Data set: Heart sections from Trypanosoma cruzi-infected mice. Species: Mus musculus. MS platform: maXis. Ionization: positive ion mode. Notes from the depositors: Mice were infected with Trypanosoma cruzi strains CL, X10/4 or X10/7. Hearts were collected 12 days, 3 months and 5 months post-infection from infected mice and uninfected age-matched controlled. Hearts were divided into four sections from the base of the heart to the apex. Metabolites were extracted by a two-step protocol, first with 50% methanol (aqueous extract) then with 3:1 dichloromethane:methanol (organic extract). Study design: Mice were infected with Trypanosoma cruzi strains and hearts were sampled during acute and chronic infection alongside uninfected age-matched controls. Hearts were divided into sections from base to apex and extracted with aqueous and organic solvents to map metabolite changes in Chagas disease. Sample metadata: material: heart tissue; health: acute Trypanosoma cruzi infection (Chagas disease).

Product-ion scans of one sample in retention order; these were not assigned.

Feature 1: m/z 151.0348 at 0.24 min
mass|Relative
105.0029|100.00
86.9917|87.06
128.0175|37.92
82.0124|34.35
100.0251|29.59
88.9871|27.71
96.9891|25.51
107.0009|23.30
123.0150|21.59
146.0294|15.82
110.0088|15.48
118.0327|11.90
87.9887|9.19
136.0395|9.01
83.0153|5.78
134.0006|5.78
106.0047|5.44
102.0247|5.27

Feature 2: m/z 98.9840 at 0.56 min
mass|Relative
98.9852|100.00
80.9736|41.04

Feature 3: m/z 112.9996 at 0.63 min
mass|Relative
112.9975|100.00
96.4921|20.58
94.9891|12.35

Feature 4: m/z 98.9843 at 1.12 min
mass|Relative
98.9841|100.00
80.9737|23.08

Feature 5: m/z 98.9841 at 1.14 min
mass|Relative
98.9837|100.00
80.9739|21.91

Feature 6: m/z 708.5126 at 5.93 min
mass|Relative
495.2652|100.00
439.2034|90.38
383.1389|80.62
327.0765|80.57
607.3909|67.38
551.3276|61.82
663.4510|35.18
496.2693|30.62
608.3904|30.54
251.0454|24.72
384.1461|23.32
440.2044|23.14
328.0797|22.46
664.4547|18.31
708.5168|16.42
552.3303|13.44
147.1175|10.33
307.1126|9.79

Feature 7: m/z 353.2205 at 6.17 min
mass|Relative
148.0878|100.00
230.1439|65.43
131.0552|20.43
107.0610|15.10
229.9306|13.53
80.0549|11.32
184.0736|9.75
139.0480|9.44
301.1287|8.81
172.0860|8.49
149.0891|7.86
108.0660|7.23
230.0788|7.23
140.9848|6.60
283.9804|5.66

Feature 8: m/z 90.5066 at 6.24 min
mass|Relative
78.9964|100.00
76.4971|72.22
89.0022|48.14

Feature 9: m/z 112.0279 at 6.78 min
mass|Relative
90.9480|100.00
89.0026|40.99
97.0104|37.60
88.9512|22.72
106.0120|16.19
98.0069|12.54
108.9598|11.75
80.0125|9.92
101.9500|9.66
100.9462|9.14
106.9604|8.87
108.0103|6.52
88.0574|5.74
107.9559|5.74

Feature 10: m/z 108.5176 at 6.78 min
mass|Relative
96.0085|100.00
87.0040|38.62
82.9812|21.78
105.0151|15.84
86.0061|14.36
97.9510|14.36
98.9489|14.36
99.9374|14.36

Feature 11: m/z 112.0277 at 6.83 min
mass|Relative
90.9483|100.00
97.0085|59.33
84.0178|53.66
88.9514|44.17
98.0086|29.86
100.9424|29.86
79.9961|22.51
93.0178|19.48
98.9461|19.04
75.0097|17.75
102.9624|16.02
106.0153|16.02
89.0007|15.59
82.9820|15.15
89.9478|14.28
107.0119|14.28
80.0521|10.82
78.0334|10.39
